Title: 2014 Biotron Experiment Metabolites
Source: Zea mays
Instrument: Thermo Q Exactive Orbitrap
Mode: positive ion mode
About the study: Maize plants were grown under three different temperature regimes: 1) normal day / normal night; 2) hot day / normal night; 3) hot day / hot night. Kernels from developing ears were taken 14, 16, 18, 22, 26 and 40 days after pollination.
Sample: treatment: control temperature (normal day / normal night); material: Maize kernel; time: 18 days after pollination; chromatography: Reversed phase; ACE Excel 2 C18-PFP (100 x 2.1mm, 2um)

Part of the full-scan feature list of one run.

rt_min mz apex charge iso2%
0.81 153.0759 2.0e5 - -
0.81 249.0376 2.0e5 - -
0.81 466.0640 1.4e5 - -
0.81 445.0863 1.3e5 - -
0.81 333.0595 1.2e5 - -
0.81 426.0563 1.2e5 - -
0.82 215.0180 3.6e5 - -
0.82 168.0657 2.0e5 - -
0.82 256.1030 1.3e5 - -
0.82 280.0925 1.1e6 - -
0.82 492.1935 7.4e5 1 -
0.82 150.1124 5.9e5 - -
0.82 459.1828 5.0e5 - -
0.82 177.0620 4.2e5 - -
0.82 663.1749 3.4e5 - -
0.82 481.1649 2.2e5 - -
0.82 112.0875 1.7e5 - -
0.82 111.0559 1.6e5 - -
0.82 75.0317 1.4e5 - -
0.82 339.5918 1.0e5 - -
0.83 383.0951 1.1e6 1 11
0.83 647.2001 7.6e5 1 -
0.83 128.0710 6.5e5 - -
0.83 445.1668 3.9e5 - -
0.83 267.0736 3.7e5 - -
0.83 204.0095 3.0e5 - -
0.83 358.1710 2.7e5 - -
0.83 388.1445 2.5e5 - -
0.83 356.0969 2.0e5 - -
0.83 113.0715 1.9e5 - -
0.83 517.1743 1.9e5 - -
0.83 498.1142 1.5e5 - -
0.83 337.1720 1.3e5 - -
0.83 173.0422 1.3e5 - -
0.83 120.1020 1.2e5 - -
0.83 161.0448 1.0e5 - -
0.83 340.6001 1.0e5 - -
0.83 177.1004 9.0e4 - -
0.84 446.1517 1.3e6 1 -
0.84 169.0976 9.1e5 - -
0.84 181.0709 8.9e5 - -
0.84 313.1127 6.1e5 - -
0.84 309.1290 5.2e5 - -
0.84 277.0921 5.1e5 - -
0.84 198.0855 4.7e5 - -
0.84 196.5471 4.3e5 - -
0.84 191.0663 2.8e5 - -
0.84 423.1260 2.1e5 - -
0.84 184.0375 1.9e5 - -
0.84 201.1237 1.9e5 - -
0.84 471.0278 1.7e5 - -
0.84 411.0899 1.7e5 - -
0.84 125.0714 9.5e4 - -
0.84 282.1181 9.0e4 - -
0.84 179.0551 8.4e4 - -
0.84 190.1318 6.8e5 - -
0.84 103.0397 6.5e5 - -
0.84 367.1215 6.3e5 1 -
0.84 266.0653 5.6e5 2 -
0.84 185.0388 3.5e5 - -
0.84 280.9954 3.2e5 - -
0.84 270.1006 2.8e5 - -
0.84 332.0860 2.4e5 - -
0.84 357.1047 2.4e5 - -
0.84 111.0923 2.3e5 - -
0.84 148.5363 2.3e5 - -
0.84 70.0134 2.0e5 - -
0.84 358.1129 2.0e5 - -
0.84 164.1283 2.0e5 - -
0.84 126.9986 1.7e5 - -
0.84 158.1653 1.6e5 - -
0.84 150.0143 1.5e5 - -
0.84 397.0656 1.5e5 - -
0.84 227.0906 1.4e5 - -
0.84 152.0709 1.3e5 - -
0.84 652.2297 1.1e5 - -
0.84 167.0130 1.0e5 - -
0.84 157.1227 9.5e4 - -
0.84 156.0657 8.6e4 - -
0.85 90.5265 1.0e6 - -
0.85 416.1764 6.8e5 1 -
0.85 142.0268 3.0e5 - -
0.85 143.1071 1.3e5 - -
0.85 345.1390 1.2e5 - -
0.85 101.0353 1.2e5 - -
0.85 81.5214 1.1e5 - -
0.85 164.9483 1.1e5 - -
0.85 316.9589 8.2e4 - -
0.85 140.5391 7.4e5 - -
0.85 88.0240 5.1e5 - -
0.85 265.0230 4.7e5 - -
0.85 126.0530 4.0e5 - -
0.85 140.0685 3.4e5 - -
0.85 118.9430 3.2e5 - -
0.85 267.0386 3.2e5 - -
0.85 151.0392 3.1e5 - -
0.85 148.9758 2.5e5 - -
0.85 182.9853 2.3e5 - -
0.85 353.0844 1.9e5 - -
0.85 128.0235 1.8e5 - -
